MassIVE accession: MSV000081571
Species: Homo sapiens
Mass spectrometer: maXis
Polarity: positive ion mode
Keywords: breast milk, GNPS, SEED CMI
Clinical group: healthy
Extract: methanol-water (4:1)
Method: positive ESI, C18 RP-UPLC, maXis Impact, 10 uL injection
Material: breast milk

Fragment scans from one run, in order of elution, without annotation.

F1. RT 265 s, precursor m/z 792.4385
strong (>30%): 86.094 120.078 129.101 181.096 185.092 187.110 212.091 217.134 226.117 226.153 229.115 245.126 246.144 339.200 444.238 507.222 626.382 640.378 640.881 732.334 753.444 754.449
medium (5-30%): 166.085 200.138 268.126 508.226 555.314 762.932

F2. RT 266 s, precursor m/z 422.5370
strong (>30%): 131.004 149.011 151.010 167.022 253.093 308.032 312.971 373.952 413.983
medium (5-30%): 116.986 152.003 157.956 165.086 177.032 194.952 200.020 201.990 209.923 218.934 225.025 227.097 258.974 281.991 285.953 288.076 311.945 319.901 332.902

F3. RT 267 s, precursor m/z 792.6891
strong (>30%): 226.117 226.153 229.118 245.130 246.147 507.221
medium (5-30%): 84.080 115.088 132.102 181.097 199.106 200.136 212.092 217.130 227.124 268.128 294.147 399.225 444.243 484.789 508.228 509.314 631.371 640.383 641.378 668.404 753.439 770.466

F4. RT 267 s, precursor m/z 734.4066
strong (>30%): 120.082 183.147 211.144 217.096 226.118 226.155 339.202 622.027 646.703
medium (5-30%): 110.075 115.085 116.071 117.072 121.084 197.162 198.122 227.125 229.153 235.106 263.108 264.114 339.246 377.018 488.212 601.292 608.344 608.686 720.404

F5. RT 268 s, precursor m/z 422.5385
strong (>30%): 130.998 167.026 224.931 415.980
medium (5-30%): 126.000 166.959 171.068 181.000 185.033 219.956 221.040 226.983 229.020 232.964 237.963 252.923 254.958 272.100 275.146 288.989 290.918 331.980 337.210 343.993 378.023 393.966 397.960 399.042

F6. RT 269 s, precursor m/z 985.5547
strong (>30%): 136.075 169.135 183.147 197.127 211.142 230.110 280.163 282.183 298.173 325.189 396.221 408.223 426.239 448.233 509.307 522.793 523.296 566.328 567.285 622.403 729.400 735.479 763.399 834.442
medium (5-30%): 523.795 578.307 740.370 764.407

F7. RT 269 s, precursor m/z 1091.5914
strong (>30%): 205.117 211.142 221.128 251.138 279.133 280.166 298.176 426.236 572.333 572.830 674.354 785.440 862.476
medium (5-30%): 197.128 249.120 252.108 325.184 396.221 408.222 427.239 509.307 729.418 740.369 787.434 863.487 933.517 934.515 939.529

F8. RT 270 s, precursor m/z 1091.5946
strong (>30%): 169.134 197.126 205.116 221.127 251.139 261.124 279.134 280.165 298.178 325.187 396.226 415.253 426.236 509.314 572.322 572.832 674.349 729.403 784.942 862.476
medium (5-30%): 136.073 183.149 282.183 408.221 448.233 622.398 785.442 787.437

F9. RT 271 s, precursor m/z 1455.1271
strong (>30%): 221.130 249.122 251.139 279.136 325.187 1383.101
medium (5-30%): 169.132 250.131 252.142 269.147 280.136 287.163 315.166 350.143 396.227 459.189 475.245 509.308 566.326 862.479 1143.670 1211.646 1290.722 1372.767 1382.747 1383.451 1383.765 1455.126

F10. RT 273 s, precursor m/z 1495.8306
strong (>30%): 263.174 291.169 293.184 321.180 531.318 1441.562 1441.807
medium (5-30%): 180.106 182.117 292.175 294.192 303.169 322.184 339.192 354.177 418.230 453.243 501.308 552.319 785.447 1143.637 1361.262 1361.532 1434.056 1441.035 1441.307 1442.046 1442.309

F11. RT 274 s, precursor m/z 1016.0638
strong (>30%): 143.117 169.132 183.148 197.128 205.117 211.142 280.164 325.186 396.224 415.256 426.233 509.310 572.327 572.828 622.391 729.398 862.477 973.538 973.786
medium (5-30%): 171.110 230.112 268.168 282.181 298.176 448.229 933.511 973.282 974.035

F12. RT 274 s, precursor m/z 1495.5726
strong (>30%): 291.170 293.185 321.181 531.313 1441.296 1441.554 1441.804 1442.057
medium (5-30%): 180.101 183.145 263.174 265.192 303.171 311.196 322.179 357.199 388.228 418.235 453.244 501.309 502.320 519.256 532.328 862.496 1433.763 1442.293 1486.315 1495.569

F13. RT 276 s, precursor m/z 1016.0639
strong (>30%): 143.117 169.131 197.128 205.118 211.143 280.164 325.188 396.223 426.242 509.305 572.331 572.831 622.396 862.481 973.282
medium (5-30%): 171.110 183.149 268.164 298.179 315.202 413.725 415.253 448.232 495.292 729.406 863.483 973.538 973.783

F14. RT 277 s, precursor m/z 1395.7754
strong (>30%): 235.144 263.139 1377.762 1378.106
medium (5-30%): 136.074 172.098 236.146 261.114 264.141 271.161 299.163 325.190 396.227 459.262 509.309 587.320 658.358 666.362 862.489 885.517 1156.112 1212.159 1289.713 1338.707 1377.130 1377.428 1378.433 1378.765

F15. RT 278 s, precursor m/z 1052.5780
strong (>30%): 235.143 263.138
medium (5-30%): 101.067 136.075 169.134 172.098 183.151 198.126 205.116 226.116 233.124 236.147 271.168 279.138 281.153 310.219 315.205 325.191 354.174 396.227 415.244 448.229 499.306 658.354 771.434 862.473 1038.573 1038.808

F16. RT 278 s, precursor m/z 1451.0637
strong (>30%): 277.191 305.186 515.321 1437.309 1437.563 1437.807 1438.062
medium (5-30%): 164.106 183.149 200.127 211.144 226.119 278.193 306.192 313.209 341.204 354.175 402.241 433.276 487.320 516.324 552.312 666.365 862.476 1436.812 1437.052 1438.307 1438.558

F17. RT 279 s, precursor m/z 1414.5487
strong (>30%): 183.148 185.163 211.146 213.160 310.211 423.301 1414.554
medium (5-30%): 86.097 212.149 226.117 311.215 354.173 395.301 436.252 453.245 552.310 682.378 762.451 785.438 862.473 1143.662 1144.643 1308.492 1308.988 1361.013 1361.270 1361.524 1362.013

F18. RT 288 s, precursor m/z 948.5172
strong (>30%): 211.144 268.129 286.139 326.211 381.215 399.223 507.222 948.510
medium (5-30%): 157.096 183.149 185.092 199.108 217.132 226.118 229.158 242.112 245.129 250.122 339.201 355.190 363.205 371.228 382.213 392.193 400.231 439.293 845.420 910.150

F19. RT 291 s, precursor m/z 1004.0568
strong (>30%): 226.118 345.175
medium (5-30%): 85.049 115.084 183.149 198.122 211.147 212.103 212.142 227.121 228.128 261.133 323.166 327.165 339.168 339.221 346.181 354.178 396.224 410.237 436.258 453.243 458.262 488.209 598.305 601.307 697.383 780.425

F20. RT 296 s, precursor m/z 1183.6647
strong (>30%): 226.117 438.231
medium (5-30%): 183.151 198.126 211.142 253.119 256.126 280.166 282.187 323.172 341.179 356.202 410.255 436.260 439.240 440.248 511.300 551.325 598.296 598.388 601.307 624.373 628.349 697.359 834.503 946.525 1059.621 1097.802

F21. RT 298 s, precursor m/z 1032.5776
strong (>30%): 183.149 226.118 458.257
medium (5-30%): 198.124 211.144 227.118 233.146 260.103 309.155 311.208 323.170 327.167 408.270 426.238 436.250 437.240 437.264 440.244 441.234 459.270 470.243 488.210 511.283 598.300 601.295 668.392 670.371 893.503

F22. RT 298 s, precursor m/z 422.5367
strong (>30%): 149.009 167.019 177.967 204.972 267.912 290.971 295.103 373.942 414.972
medium (5-30%): 130.999 137.020 157.094 168.975 185.033 190.037 199.953 241.940 242.035 252.147 261.079 289.973 292.037 296.905 331.217 332.965 345.911 394.065

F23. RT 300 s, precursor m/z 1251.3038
strong (>30%): 226.118 438.235
medium (5-30%): 183.149 211.142 323.171 341.180 436.252 437.259 439.239 440.243 511.281 598.300 624.368 697.367 947.549 1060.628
weak (<5%): 115.086 116.071 198.125 227.124 325.186 345.173 470.245 507.225 551.330 625.370 1059.626 1061.596

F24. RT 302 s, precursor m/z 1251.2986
strong (>30%): 226.119 438.233
medium (5-30%): 183.147 198.123 211.143 227.104 268.165 323.171 327.159 341.181 388.172 412.256 436.255 437.260 439.239 440.246 507.223 511.285 551.314 566.325 624.367 640.380 834.493 1060.597 1061.609 1091.955 1189.918 1190.154

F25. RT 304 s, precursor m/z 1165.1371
strong (>30%): 226.118 345.176 436.256
medium (5-30%): 129.102 183.150 198.127 211.141 227.121 228.129 268.130 286.135 323.171 327.162 339.202 346.180 354.177 371.225 381.210 408.255 437.259 470.241 555.311 598.301 662.419 697.370 780.427 781.429 1143.661

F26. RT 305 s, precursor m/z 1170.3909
strong (>30%): 226.119 345.179 436.255 511.284
medium (5-30%): 159.092 183.150 198.123 211.143 227.124 228.134 268.128 286.138 295.182 323.170 327.163 339.200 346.179 381.213 399.222 422.237 437.255 452.294 453.240 470.244 507.226 624.375 905.484 1016.089

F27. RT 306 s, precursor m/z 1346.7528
strong (>30%): 226.119 267.134 366.199 438.234 494.259 565.300 678.383 791.467 862.475
medium (5-30%): 169.132 198.123 323.170 325.188 339.207 341.179 383.223 436.255 495.259 511.286 566.307 598.307 624.378 679.382 784.946 785.433 792.471 904.544 1143.658

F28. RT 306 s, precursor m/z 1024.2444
strong (>30%): 183.147 211.143 226.118 268.127 286.140 342.237 381.210
medium (5-30%): 169.135 185.088 197.127 242.151 323.170 339.199 354.172 371.227 399.220 400.225 436.252 440.243 453.244 470.247 507.227 511.292 552.373 565.301 598.296 624.371 873.544

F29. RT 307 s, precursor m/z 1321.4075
strong (>30%): 226.118 268.128 323.171 436.254
medium (5-30%): 183.151 198.123 211.139 260.105 286.146 327.170 341.183 342.184 371.225 381.215 399.224 440.252 511.282 598.322 606.328 624.379 660.336 996.893 997.239 997.563 997.895 1059.614 1130.621 1293.381

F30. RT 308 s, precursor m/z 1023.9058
strong (>30%): 183.147 211.143 226.118 268.129 286.138 381.214 399.220
medium (5-30%): 181.094 198.120 199.108 226.155 227.118 245.127 268.164 323.168 327.165 342.243 354.172 371.228 382.227 397.221 436.254 452.291 507.220 508.223 511.294 862.482 1023.903
